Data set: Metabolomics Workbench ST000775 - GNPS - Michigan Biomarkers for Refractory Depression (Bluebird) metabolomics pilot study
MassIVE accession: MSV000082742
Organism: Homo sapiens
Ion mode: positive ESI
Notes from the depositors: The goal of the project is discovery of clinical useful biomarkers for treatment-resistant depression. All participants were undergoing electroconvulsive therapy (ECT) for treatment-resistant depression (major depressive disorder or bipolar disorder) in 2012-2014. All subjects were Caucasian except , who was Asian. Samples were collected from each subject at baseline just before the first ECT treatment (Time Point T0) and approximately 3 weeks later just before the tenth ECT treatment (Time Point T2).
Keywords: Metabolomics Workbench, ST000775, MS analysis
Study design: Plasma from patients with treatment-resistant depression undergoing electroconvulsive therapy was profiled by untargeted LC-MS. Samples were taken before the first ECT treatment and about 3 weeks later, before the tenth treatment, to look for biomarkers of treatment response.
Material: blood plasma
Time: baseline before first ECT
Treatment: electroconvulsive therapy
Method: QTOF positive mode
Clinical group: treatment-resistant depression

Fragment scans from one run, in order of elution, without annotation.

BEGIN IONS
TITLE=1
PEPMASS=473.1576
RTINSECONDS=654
116.9678 12
195.0358 70
237.0833 100
279.0942 6
473.1599 12
END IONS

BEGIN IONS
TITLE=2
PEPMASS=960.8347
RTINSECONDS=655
100.1128 1
415.3577 2
441.3705 3
645.5178 4
673.5115 8
737.6381 47
925.7878 2
943.8043 25
960.8406 100
END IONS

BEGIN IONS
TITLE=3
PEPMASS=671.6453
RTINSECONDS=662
369.3501 24
370.3545 80
371.3582 100
372.3607 49
671.6408 45
END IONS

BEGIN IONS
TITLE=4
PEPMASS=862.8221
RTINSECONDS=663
561.5207 5
563.5355 100
565.5521 25
575.5017 7
577.5145 17
589.5507 85
591.5670 6
603.5328 7
845.7935 19
862.8108 98
END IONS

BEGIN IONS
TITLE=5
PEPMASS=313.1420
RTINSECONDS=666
59.0649 5
91.0558 84
105.0267 3
105.0330 5
149.0232 100
205.0875 26
226.9907 7
269.0584 4
295.2112 5
296.1929 8
END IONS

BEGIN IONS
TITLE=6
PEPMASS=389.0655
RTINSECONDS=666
116.9684 26
134.9788 4
195.0360 100
371.0532 21
389.0661 8
END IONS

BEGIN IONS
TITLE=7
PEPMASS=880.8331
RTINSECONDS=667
551.5007 4
579.5310 61
580.5317 3
581.5389 3
606.5496 3
607.5605 39
880.8260 100
END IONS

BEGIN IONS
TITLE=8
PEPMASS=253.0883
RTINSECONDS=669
59.0633 41
116.9685 64
134.9784 6
195.0362 100
253.0895 12
END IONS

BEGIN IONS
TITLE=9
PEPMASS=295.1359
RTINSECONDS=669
116.9681 52
134.9781 6
195.0362 97
237.0829 100
295.1339 5
END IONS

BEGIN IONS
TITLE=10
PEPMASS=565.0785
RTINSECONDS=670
195.0350 23
310.9936 4
329.0082 11
353.0429 3
371.0533 100
565.0795 10
END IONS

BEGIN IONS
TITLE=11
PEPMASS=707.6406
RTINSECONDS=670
59.0623 31
175.1434 3
369.3453 14
369.3622 4
647.5908 6
648.5632 13
707.6407 100
END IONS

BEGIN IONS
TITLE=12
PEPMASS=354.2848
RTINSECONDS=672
59.0528 9
87.0481 4
89.0606 3
101.0979 2
103.0768 48
119.0740 2
143.0901 2
145.1222 2
148.8895 3
163.1296 7
175.1329 32
195.0416 3
232.9780 4
259.2033 2
294.0086 3
312.9652 3
337.2166 4
337.2611 4
354.2851 100
END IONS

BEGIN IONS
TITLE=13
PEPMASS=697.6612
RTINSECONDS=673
59.0624 21
147.1173 4
161.1310 7
243.2010 6
257.2260 4
397.3810 52
398.3843 100
582.5408 9
697.6572 63
END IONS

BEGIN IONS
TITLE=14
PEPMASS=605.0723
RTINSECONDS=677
217.0175 100
411.0442 87
605.0725 13
END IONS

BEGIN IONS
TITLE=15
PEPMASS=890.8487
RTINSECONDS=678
575.5012 7
577.5156 4
589.5535 15
591.5664 100
593.5840 28
603.5283 12
605.5489 6
617.5830 40
619.5974 9
645.6185 7
873.8252 15
890.8417 97
END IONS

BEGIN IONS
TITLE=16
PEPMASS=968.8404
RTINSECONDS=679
599.5011 10
601.5162 12
603.5320 17
647.5817 3
669.6079 67
671.5748 29
671.6303 100
673.6511 4
951.8673 44
END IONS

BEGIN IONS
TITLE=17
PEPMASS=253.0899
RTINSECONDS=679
59.0636 46
116.9686 73
134.9797 5
195.0368 100
253.0903 11
END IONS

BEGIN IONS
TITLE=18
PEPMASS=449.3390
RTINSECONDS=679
59.0636 98
195.0329 26
253.0985 10
254.9939 12
255.0895 12
449.3391 100
END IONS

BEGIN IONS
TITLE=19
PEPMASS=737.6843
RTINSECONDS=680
59.0639 15
179.0000 10
195.0353 11
247.2577 9
369.3304 44
432.2901 4
579.5197 18
639.5612 5
677.4604 35
677.6129 15
702.5774 100
720.5797 10
737.6917 94
END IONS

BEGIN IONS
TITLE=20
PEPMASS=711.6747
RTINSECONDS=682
59.0631 66
369.3551 3
370.3403 7
709.1484 2
711.6711 100
END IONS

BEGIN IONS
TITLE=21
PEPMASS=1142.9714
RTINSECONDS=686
429.3701 100
445.3654 17
1125.9360 11
1142.9657 16
END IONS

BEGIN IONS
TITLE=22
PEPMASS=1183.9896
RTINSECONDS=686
429.3708 82
430.3770 3
445.3646 29
1183.9869 100
END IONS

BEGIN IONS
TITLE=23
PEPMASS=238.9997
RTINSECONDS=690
59.0521 16
77.0390 4
80.9537 5
83.0863 3
101.9499 3
105.0344 34
116.9680 66
117.9710 18
133.0904 7
134.9816 2
152.8890 3
159.0330 3
160.9891 12
163.0741 50
165.0984 5
180.9807 7
196.0403 21
197.0413 51
239.0008 100
END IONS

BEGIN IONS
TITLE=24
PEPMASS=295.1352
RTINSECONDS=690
116.9681 53
134.9784 6
195.0357 95
237.0826 100
295.1368 5
END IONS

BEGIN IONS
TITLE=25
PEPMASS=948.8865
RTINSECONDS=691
369.3548 2
535.4715 1
549.4841 4
551.5044 1
563.5034 3
577.5187 4
607.5934 1
647.6040 2
648.6030 1
648.6527 1
649.5981 12
651.6064 6
661.6219 2
663.6188 1
675.6271 8
677.6448 12
689.6249 2
689.6479 1
691.6514 1
703.6486 1
705.6742 1
948.8826 100
END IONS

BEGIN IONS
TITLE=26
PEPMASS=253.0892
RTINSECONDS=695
59.0634 42
116.9683 68
134.9792 6
195.0363 100
253.0895 12
END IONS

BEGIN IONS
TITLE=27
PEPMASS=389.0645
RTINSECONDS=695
116.9681 26
134.9785 4
195.0360 100
371.0528 21
389.0637 7
END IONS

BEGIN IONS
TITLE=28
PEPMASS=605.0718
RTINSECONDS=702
217.0175 100
411.0457 94
605.0710 13
END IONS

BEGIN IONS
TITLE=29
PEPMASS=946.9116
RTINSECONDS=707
577.5134 10
603.5306 6
645.6161 3
647.6296 100
673.6437 55
929.8831 12
946.9067 83
END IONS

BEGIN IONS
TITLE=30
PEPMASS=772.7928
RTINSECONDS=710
97.1021 3
125.1325 3
184.0723 6
279.2319 4
298.2740 3
475.5211 46
492.5497 7
571.6163 5
643.6330 5
755.7590 85
772.7874 100
END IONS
